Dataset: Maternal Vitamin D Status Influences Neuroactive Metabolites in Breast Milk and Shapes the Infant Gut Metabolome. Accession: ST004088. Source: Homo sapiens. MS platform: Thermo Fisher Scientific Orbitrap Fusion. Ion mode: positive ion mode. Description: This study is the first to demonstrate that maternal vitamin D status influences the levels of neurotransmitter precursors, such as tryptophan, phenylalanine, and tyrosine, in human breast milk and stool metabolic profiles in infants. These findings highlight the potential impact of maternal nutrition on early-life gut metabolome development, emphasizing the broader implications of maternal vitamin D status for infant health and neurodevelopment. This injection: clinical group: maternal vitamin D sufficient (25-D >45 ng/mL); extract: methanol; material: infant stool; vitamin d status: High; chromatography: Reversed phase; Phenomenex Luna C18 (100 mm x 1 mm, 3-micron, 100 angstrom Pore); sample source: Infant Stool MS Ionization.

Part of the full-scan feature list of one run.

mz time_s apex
372.3040 4 1.9e4
371.3006 9 6.6e4
129.0546 10 1.3e5
371.3005 15 6.8e4
129.0546 21 1.3e5
371.3006 23 6.8e4
371.3292 27 6.7e4
129.0546 31 1.3e5
371.3005 35 7.5e4
371.3288 36 6.8e4
371.3308 39 6.1e4
371.3000 41 6.0e4
371.3005 48 7.1e4
371.3004 50 5.6e4
371.3640 56 2.0e4
129.0546 59 1.3e5
371.3005 59 7.0e4
159.0652 59 3.4e4
371.3003 64 6.0e4
100.5101 64 2.3e4
163.9650 65 2.1e4
186.9810 65 5.7e4
143.9590 65 3.3e4
140.9957 65 2.9e4
111.0203 65 2.1e4
161.9696 66 4.9e4
141.9833 66 3.6e4
156.9907 66 2.2e4
372.3041 67 1.8e4
371.3376 68 2.4e4
371.3280 75 6.7e4
129.0224 78 6.2e4
371.3365 78 2.2e4
172.0091 80 2.9e4
255.9389 80 8.4e4
322.1861 80 7.2e4
238.6741 80 2.7e4
138.0274 80 2.0e4
148.0274 81 3.3e4
246.1614 81 2.7e4
232.9229 81 2.5e4
210.0611 81 3.6e4
119.0358 81 2.1e4
413.8699 81 1.8e4
120.9809 82 7.3e4
161.0295 82 4.4e4
129.9792 82 2.6e4
244.9466 82 2.3e4
425.9519 82 1.9e4
141.0509 82 1.3e5
238.1727 82 7.9e4
169.0458 82 5.6e4
115.0115 82 4.2e4
139.0179 82 3.5e4
182.1101 82 3.0e4
116.0019 82 2.9e4
225.6481 82 2.5e4
410.9227 82 2.5e4
382.9280 82 2.2e4
173.0295 82 2.1e4
339.9668 82 1.9e4
148.9758 83 7.2e4
157.0150 83 6.6e4
133.9990 83 6.5e4
272.9416 83 4.1e4
120.0325 83 2.7e4
171.9917 83 9.2e4
195.0251 83 4.6e4
263.9331 83 2.3e4
153.0063 83 2.3e4
174.0247 84 9.1e4
439.2899 84 8.3e4
111.0121 84 6.9e4
257.9771 84 6.4e4
337.9692 84 5.3e4
286.9584 84 5.2e4
234.9611 84 4.0e4
309.9742 84 3.8e4
149.9529 84 3.8e4
130.9652 84 3.4e4
423.9543 84 3.3e4
151.0388 84 3.1e4
268.9478 84 2.8e4
232.9281 84 2.7e4
198.9400 84 2.6e4
214.0047 84 2.4e4
110.0108 84 2.3e4
426.9001 84 2.1e4
245.9946 84 1.9e4
398.9054 84 1.8e4
107.0009 85 9.6e4
114.9877 85 4.6e4
240.9673 85 3.7e4
353.9467 85 3.7e4
151.9497 85 2.0e4
142.0349 85 1.8e4
287.9593 85 1.8e4
131.0202 85 2.1e4
152.0095 85 1.9e4
314.9532 85 1.9e4
